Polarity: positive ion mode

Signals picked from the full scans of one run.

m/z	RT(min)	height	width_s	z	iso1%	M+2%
671.555	17.53	1.5e2	6	-	-	-
516.438	17.53	1.4e2	35	-	-	-
645.587	17.53	1.2e2	13	-	-	-
443.329	17.53	1.1e2	9	-	-	-
429.312	17.53	1.0e2	8	-	-	-
102.091	17.53	8.1e1	45	-	-	-
638.542	17.53	7.4e1	7	-	-	-
663.460	17.53	6.7e1	4	-	-	-
291.249	17.53	5.6e1	13	-	-	-
660.472	17.53	4.8e1	3	-	-	-
575.509	17.54	1.4e2	5	-	-	-
489.396	17.54	1.1e2	4	-	-	-
742.639	17.54	9.1e1	7	-	-	-
431.327	17.54	7.2e1	25	-	-	-
455.427	17.54	6.5e1	6	-	-	-
406.335	17.54	6.0e1	5	-	-	-
511.386	17.54	5.9e1	9	-	-	-
717.684	17.54	4.2e1	4	-	-	-
633.592	17.55	1.6e2	16	-	-	-
465.405	17.55	1.3e2	19	-	-	-
543.446	17.55	1.3e2	3	-	-	-
514.421	17.55	1.2e2	8	-	-	-
447.362	17.55	9.9e1	4	-	-	-
720.701	17.55	8.9e1	4	-	-	-
456.439	17.55	8.5e1	20	-	-	-
409.347	17.55	8.3e1	8	-	-	-
598.615	17.55	7.7e1	9	-	-	-
595.467	17.55	6.6e1	4	-	-	-
612.628	17.55	6.0e1	4	-	-	-
528.536	17.55	6.0e1	15	-	-	-
788.592	17.55	5.8e1	4	-	-	-
402.289	17.55	5.7e1	4	-	-	-
777.554	17.55	4.9e1	5	-	-	-
732.708	17.55	4.9e1	5	-	-	-
355.285	17.55	3.7e1	5	-	-	-
649.620	17.56	1.4e2	12	-	-	-
668.593	17.56	1.1e2	6	-	-	-
706.676	17.56	1.1e2	5	-	-	-
502.425	17.56	1.1e2	3	-	-	-
726.622	17.56	1.1e2	9	-	-	-
655.543	17.56	9.1e1	6	-	-	-
460.366	17.56	8.8e1	8	-	-	-
665.655	17.56	7.9e1	5	-	-	-
704.519	17.56	5.2e1	5	-	-	-
352.298	17.56	4.7e1	8	-	-	-
486.495	17.56	4.1e1	5	-	-	-
934.705	17.56	3.9e1	3	-	-	-
491.421	17.56	1.5e2	21	-	-	-
584.488	17.56	1.4e2	13	-	-	-
712.607	17.56	1.3e2	7	-	-	-
488.407	17.56	9.7e1	3	-	-	-
661.624	17.56	9.3e1	7	-	-	-
437.378	17.56	9.0e1	9	-	-	-
674.636	17.57	1.5e2	4	-	-	-
609.598	17.57	1.4e2	7	-	-	-
631.576	17.57	1.1e2	5	-	-	-
449.371	17.57	9.8e1	3	-	-	-
441.338	17.57	9.7e1	5	-	-	-
420.344	17.57	9.0e1	22	-	-	-
394.337	17.57	8.8e1	25	-	-	-
755.615	17.57	7.9e1	5	-	-	-
533.356	17.57	7.1e1	7	-	-	-
458.361	17.57	4.9e1	6	-	-	-
920.702	17.57	4.4e1	3	-	-	-
589.530	17.58	1.5e2	15	-	-	-
495.458	17.58	1.2e2	6	-	-	-
702.517	17.58	1.0e2	7	-	-	-
499.389	17.58	8.6e1	4	-	-	-
616.453	17.58	8.1e1	3	-	-	-
680.589	17.58	7.5e1	3	-	-	-
428.415	17.58	4.9e1	4	-	-	-
769.623	17.58	4.7e1	5	-	-	-
721.707	17.58	4.2e1	4	-	-	-
416.310	17.58	3.8e1	6	-	-	-
577.534	17.59	1.6e2	6	-	-	-
647.604	17.59	1.4e2	15	-	-	-
505.433	17.59	1.3e2	3	-	-	-
658.501	17.59	1.3e2	4	-	-	-
657.563	17.59	1.2e2	7	-	-	-
426.392	17.59	8.8e1	8	-	-	-
788.607	17.59	5.5e1	4	-	-	-
367.316	17.59	4.5e1	3	-	-	-
660.477	17.59	4.3e1	2	-	-	-
382.332	17.59	4.3e1	5	-	-	-
417.304	17.60	7.8e1	6	-	-	-
637.619	17.61	1.3e2	4	-	-	-
613.519	17.61	1.2e2	6	-	-	-
663.632	17.61	1.1e2	14	-	-	-
615.548	17.61	9.2e1	4	-	-	-
689.521	17.61	8.0e1	6	-	-	-
444.337	17.61	7.0e1	9	-	-	-
694.708	17.61	6.7e1	6	-	-	-
406.326	17.61	5.1e1	6	-	-	-
482.819	17.61	4.8e1	8	-	-	-
601.515	17.61	1.5e2	5	-	-	-
429.314	17.61	1.1e2	13	-	-	-
782.171	17.61	9.3e1	2	-	-	-
371.269	17.61	8.2e1	4	-	-	-
666.568	17.61	8.1e1	4	-	-	-
783.164	17.61	7.4e1	3	-	-	-
472.380	17.61	6.8e1	6	-	-	-
720.706	17.61	6.5e1	5	-	-	-
556.563	17.61	5.8e1	3	-	-	-
621.403	17.61	5.6e1	5	-	-	-
145.989	17.61	5.5e1	6	-	-	-
432.347	17.61	5.4e1	3	-	-	-
525.398	17.61	5.4e1	2	-	-	-
567.432	17.61	5.3e1	7	-	-	-
705.678	17.61	5.3e1	5	-	-	-
489.331	17.62	1.5e2	8	-	-	-
790.222	17.62	1.2e2	4	1	74	62
313.234	17.62	1.0e2	13	-	-	-
533.360	17.62	1.0e2	7	-	-	-
583.474	17.62	9.9e1	5	-	-	-
371.276	17.62	8.7e1	5	-	-	-
215.125	17.62	6.3e1	15	-	-	-
707.473	17.62	6.3e1	10	-	-	-
605.434	17.62	6.2e1	4	-	-	-
217.105	17.63	1.1e2	20	-	-	-
415.298	17.63	1.1e2	11	-	-	-
547.374	17.63	9.9e1	6	-	-	-
561.386	17.63	6.3e1	3	-	-	-
482.448	17.64	1.6e2	5	-	-	-
443.324	17.64	1.3e2	9	-	-	-
690.666	17.64	1.3e2	14	-	-	-
515.416	17.64	1.0e2	12	-	-	-
569.452	17.64	1.0e2	5	-	-	-
484.473	17.64	9.3e1	6	-	-	-
440.417	17.64	8.2e1	2	-	-	-
542.544	17.64	7.8e1	5	-	-	-
675.500	17.64	7.7e1	11	-	-	-
717.537	17.64	6.6e1	8	-	-	-
683.597	17.64	6.5e1	5	-	-	-
690.655	17.65	1.4e2	12	-	-	-
481.434	17.65	1.2e2	9	-	-	-
639.534	17.65	7.7e1	5	-	-	-
483.372	17.65	6.3e1	5	-	-	-
539.415	17.65	5.4e1	4	-	-	-
708.606	17.65	5.1e1	4	-	-	-
553.533	17.66	1.3e2	5	-	-	-
654.564	17.66	1.2e2	5	-	-	-
457.334	17.66	6.6e1	6	-	-	-
398.359	17.66	5.5e1	7	-	-	-
801.609	17.66	4.9e1	4	-	-	-
721.472	17.67	8.9e1	3	-	-	-
747.564	17.67	8.6e1	11	-	-	-
420.339	17.67	8.1e1	5	-	-	-
625.630	17.67	7.4e1	2	-	-	-
523.843	17.67	7.3e1	10	-	-	-
760.576	17.67	5.9e1	8	-	-	-
559.470	17.67	1.4e2	13	-	-	-
479.416	17.67	1.4e2	3	-	-	-
629.558	17.67	1.2e2	6	-	-	-
702.654	17.67	1.0e2	4	-	-	-
673.608	17.67	9.9e1	3	-	-	-
733.545	17.67	8.9e1	5	-	-	-
663.465	17.67	8.9e1	10	-	-	-
368.304	17.67	7.2e1	20	-	-	-
661.474	17.67	6.9e1	11	-	-	-
567.443	17.67	6.9e1	4	-	-	-
701.650	17.67	5.3e1	5	-	-	-
413.372	17.67	4.3e1	5	-	-	-
490.424	17.68	1.6e2	8	-	-	-
567.549	17.68	1.5e2	14	-	-	-
482.456	17.68	1.4e2	4	-	-	-
728.618	17.68	1.3e2	5	-	-	-
459.337	17.68	1.1e2	4	-	-	-
595.477	17.68	7.9e1	6	-	-	-
703.666	17.68	6.4e1	8	-	-	-
497.376	17.68	6.0e1	4	-	-	-
487.374	17.69	1.5e2	24	-	-	-
475.388	17.69	1.4e2	22	-	-	-
419.324	17.69	1.3e2	6	-	-	-
502.420	17.69	1.3e2	6	-	-	-
453.398	17.69	1.2e2	4	-	-	-
613.524	17.69	1.2e2	4	-	-	-
489.401	17.69	1.2e2	3	-	-	-
732.574	17.69	1.1e2	5	-	-	-
447.356	17.69	1.1e2	8	-	-	-
448.374	17.69	1.0e2	10	-	-	-
583.582	17.69	9.7e1	10	-	-	-
469.363	17.69	7.5e1	4	-	-	-
471.359	17.69	7.3e1	12	-	-	-
719.546	17.69	7.2e1	6	-	-	-
675.510	17.69	7.1e1	7	-	-	-
430.328	17.69	4.9e1	4	-	-	-
428.410	17.69	4.8e1	8	-	-	-
512.506	17.70	1.5e2	5	-	-	-
559.479	17.70	1.5e2	14	-	-	-
652.652	17.70	1.2e2	5	-	-	-
661.614	17.70	1.1e2	11	-	-	-
611.609	17.70	9.4e1	5	-	-	-
446.343	17.70	9.1e1	4	-	-	-
395.329	17.70	8.7e1	30	-	-	-
426.396	17.70	7.6e1	8	-	-	-
368.298	17.70	7.3e1	4	-	-	-
684.188	17.70	6.8e1	6	-	-	-
705.691	17.70	4.9e1	11	-	-	-
500.504	17.70	4.8e1	3	-	-	-
808.687	17.70	4.4e1	3	-	-	-
682.594	17.71	1.3e2	5	-	-	-
645.584	17.71	1.2e2	4	-	-	-
483.453	17.71	9.5e1	5	-	-	-
669.562	17.71	9.3e1	6	-	-	-
713.608	17.71	8.0e1	5	-	-	-
322.291	17.71	7.7e1	9	-	-	-
598.612	17.71	7.5e1	6	-	-	-
744.703	17.71	5.5e1	10	-	-	-
906.221	17.71	5.0e1	4	-	-	-
678.661	17.72	1.4e2	6	-	-	-
688.652	17.72	1.3e2	4	-	-	-
447.349	17.72	1.1e2	5	-	-	-
436.379	17.72	1.0e2	35	-	-	-
474.387	17.72	1.0e2	6	-	-	-
568.454	17.72	8.8e1	6	-	-	-
555.452	17.72	8.0e1	7	-	-	-
427.389	17.72	6.4e1	7	-	-	-
651.524	17.72	5.9e1	5	-	-	-
719.517	17.72	5.9e1	4	-	-	-
633.584	17.72	1.5e2	9	-	-	-
481.437	17.72	1.3e2	10	-	-	-
488.401	17.72	1.2e2	8	-	-	-
462.392	17.72	1.1e2	10	-	-	-
411.351	17.72	1.1e2	4	-	-	-
597.477	17.72	1.0e2	6	-	-	-
540.427	17.72	1.0e2	16	-	-	-
661.630	17.72	9.6e1	4	-	-	-
704.689	17.72	9.3e1	8	-	-	-
555.443	17.72	9.3e1	5	-	-	-
470.453	17.72	9.1e1	8	-	-	-
582.473	17.72	8.5e1	7	-	-	-
659.614	17.72	8.0e1	5	-	-	-
596.468	17.72	8.0e1	5	-	-	-
527.527	17.72	6.6e1	12	-	-	-
523.841	17.72	6.1e1	4	-	-	-
525.398	17.72	5.8e1	8	-	-	-
472.369	17.72	5.8e1	4	-	-	-
354.288	17.72	5.4e1	9	-	-	-
817.623	17.72	4.5e1	4	-	-	-
598.511	17.73	1.5e2	6	-	-	-
487.379	17.73	1.5e2	5	-	-	-
476.409	17.73	1.4e2	6	-	-	-
533.460	17.73	1.4e2	4	-	-	-
617.555	17.73	1.4e2	9	-	-	-
451.389	17.73	1.3e2	74	-	-	-
273.167	17.73	1.2e2	18	-	-	-
527.419	17.73	1.2e2	11	-	-	-
422.359	17.73	1.2e2	6	-	-	-
655.549	17.73	1.1e2	6	-	-	-
408.349	17.73	1.0e2	21	-	-	-
724.624	17.73	9.2e1	7	-	-	-
514.429	17.73	9.1e1	6	-	-	-
667.559	17.73	8.7e1	5	-	-	-
575.413	17.73	8.0e1	7	-	-	-
379.297	17.73	8.0e1	11	-	-	-
420.347	17.73	7.4e1	5	-	-	-
456.446	17.73	7.0e1	5	-	-	-
412.374	17.73	6.1e1	8	-	-	-
561.499	17.74	1.6e2	11	-	-	-
589.527	17.74	1.6e2	4	-	-	-
714.621	17.74	1.5e2	4	-	-	-
654.578	17.74	1.5e2	4	-	-	-
467.419	17.74	1.4e2	21	-	-	-
668.586	17.74	1.4e2	12	-	-	-
631.577	17.74	1.3e2	8	-	-	-
461.373	17.74	1.2e2	23	-	-	-
613.516	17.74	1.2e2	5	-	-	-
599.514	17.74	1.1e2	3	-	-	-
597.603	17.74	1.0e2	6	-	-	-
702.670	17.74	9.4e1	4	-	-	-
639.525	17.74	9.0e1	7	-	-	-
500.412	17.74	8.9e1	4	-	-	-
584.592	17.74	7.2e1	10	-	-	-
653.661	17.74	6.2e1	7	-	-	-
444.342	17.74	5.9e1	3	-	-	-
581.567	17.75	1.5e2	6	-	-	-
491.418	17.75	1.4e2	12	-	-	-
658.500	17.75	1.3e2	7	-	-	-
637.623	17.75	1.3e2	6	-	-	-
449.375	17.75	1.2e2	12	-	-	-
469.435	17.75	1.1e2	5	-	-	-
569.462	17.75	1.0e2	4	-	-	-
484.471	17.75	9.4e1	3	-	-	-
697.589	17.75	9.0e1	4	-	-	-
616.450	17.75	8.8e1	8	-	-	-
460.372	17.75	8.7e1	4	-	-	-
720.712	17.75	7.5e1	3	-	-	-
684.196	17.75	5.0e1	5	-	-	-
526.417	17.76	1.6e2	12	-	-	-
557.457	17.76	1.5e2	11	-	-	-
512.500	17.76	1.5e2	4	-	-	-
495.451	17.76	1.5e2	15	-	-	-
623.604	17.76	1.4e2	3	-	-	-
463.390	17.76	1.4e2	32	-	-	-
511.481	17.76	1.4e2	9	-	-	-
643.548	17.76	1.3e2	2	-	-	-
421.344	17.76	1.3e2	22	-	-	-
409.345	17.76	1.2e2	9	-	-	-
641.543	17.76	1.1e2	3	-	-	-
677.645	17.76	1.0e2	3	-	-	-
456.434	17.76	7.9e1	7	-	-	-
554.441	17.76	7.8e1	6	-	-	-
689.519	17.76	7.5e1	4	-	-	-
469.355	17.76	6.8e1	4	-	-	-
716.545	17.76	6.2e1	6	-	-	-
367.316	17.76	5.9e1	4	-	-	-
358.258	17.76	4.8e1	5	-	-	-
517.429	17.77	1.5e2	32	-	-	-
493.436	17.77	1.5e2	22	-	-	-
453.403	17.77	1.2e2	20	-	-	-
499.392	17.77	1.1e2	8	-	-	-
692.678	17.77	1.0e2	9	-	-	-
397.338	17.77	1.0e2	39	-	-	-
611.618	17.77	9.9e1	3	-	-	-
541.538	17.77	9.8e1	4	-	-	-
437.377	17.77	9.6e1	4	-	-	-
391.283	17.77	7.6e1	10	-	-	-
442.424	17.77	7.5e1	6	-	-	-
610.174	17.77	7.1e1	9	-	-	-
790.570	17.77	6.9e1	6	-	-	-
556.567	17.77	6.4e1	8	-	-	-
432.343	17.77	6.3e1	6	-	-	-
639.642	17.77	6.2e1	4	-	-	-
352.299	17.77	4.9e1	5	-	-	-
667.683	17.77	4.6e1	7	-	-	-
479.423	17.78	1.5e2	20	-	-	-
543.437	17.78	1.4e2	15	-	-	-
477.406	17.78	1.3e2	9	-	-	-
626.543	17.78	1.3e2	7	-	-	-
435.356	17.78	1.0e2	3	-	-	-
653.548	17.78	9.7e1	3	-	-	-
434.358	17.78	9.1e1	3	-	-	-
511.375	17.78	6.4e1	5	-	-	-
707.472	17.78	4.9e1	2	-	-	-
649.621	17.78	1.4e2	6	-	-	-
419.327	17.78	1.3e2	7	-	-	-
489.401	17.78	1.3e2	3	-	-	-
497.469	17.78	1.2e2	3	-	-	-
439.389	17.78	1.2e2	13	-	-	-
733.562	17.78	9.7e1	4	-	-	-
541.435	17.78	9.0e1	4	-	-	-
704.546	17.78	8.0e1	4	-	-	-
533.352	17.78	6.8e1	5	-	-	-
682.592	17.80	1.2e2	3	-	-	-
659.602	17.80	1.1e2	6	-	-	-
709.613	17.80	6.0e1	3	-	-	-
150.963	17.82	1.5e2	3	-	-	-
114.019	17.82	1.2e2	2	-	-	-
416.783	17.83	1.3e2	4	-	-	-
183.961	17.83	1.3e2	3	-	-	-
146.984	17.83	1.1e2	5	-	-	-
462.813	17.83	1.1e2	3	-	-	-
165.990	17.83	8.9e1	4	-	-	-
195.996	17.83	7.6e1	4	-	-	-
270.885	17.83	1.5e2	5	-	-	-
241.885	17.83	1.3e2	8	-	-	-
148.936	17.84	6.2e1	3	-	-	-
158.005	17.85	1.4e2	14	-	-	-
199.984	17.85	1.1e2	3	-	-	-
163.994	17.85	5.0e1	9	-	-	-
130.010	17.87	1.0e2	8	-	-	-
110.522	17.87	1.0e2	13	-	-	-
109.022	17.87	4.9e1	12	-	-	-
127.969	17.87	3.9e1	3	-	-	-
125.963	17.88	7.8e1	11	-	-	-
124.960	17.88	3.4e1	11	-	-	-
153.002	17.89	5.7e1	14	-	-	-
163.992	17.89	5.2e1	4	-	-	-
297.880	17.89	1.3e2	11	-	-	-
180.995	17.89	5.0e1	4	-	-	-
153.989	17.89	3.5e1	6	-	-	-
259.886	17.90	1.2e2	5	-	-	-
494.794	17.90	6.5e1	6	-	-	-
112.961	17.90	6.1e1	10	-	-	-
102.014	17.90	5.7e1	15	-	-	-
126.966	17.90	5.4e1	8	-	-	-
420.777	17.90	3.6e1	8	-	-	-
230.880	17.90	3.4e1	4	-	-	-
142.964	17.91	1.4e2	20	-	-	-
147.971	17.91	1.2e2	15	-	-	-
408.783	17.91	1.1e2	5	-	-	-
169.979	17.91	1.0e2	9	-	-	-
406.778	17.91	4.4e1	3	-	-	-
408.779	17.92	1.4e2	13	-	-	-
156.974	17.92	9.6e1	12	-	-	-
145.936	17.92	5.9e1	3	-	-	-
371.789	17.92	4.6e1	4	-	-	-
206.922	17.92	3.4e1	2	-	-	-
254.860	17.93	7.7e1	10	-	-	-
304.887	17.94	1.2e2	11	-	-	-
247.942	17.94	8.2e1	11	-	-	-
263.869	17.94	6.6e1	6	-	-	-
275.890	17.94	1.1e2	9	-	-	-
453.772	17.94	7.2e1	6	-	-	-
180.991	17.94	5.5e1	4	-	-	-
199.990	17.94	5.0e1	9	-	-	-
597.625	17.94	4.2e1	4	-	-	-
361.789	17.94	4.1e1	8	-	-	-
375.786	17.94	3.8e1	5	-	-	-
451.753	17.95	3.7e1	4	-	-	-
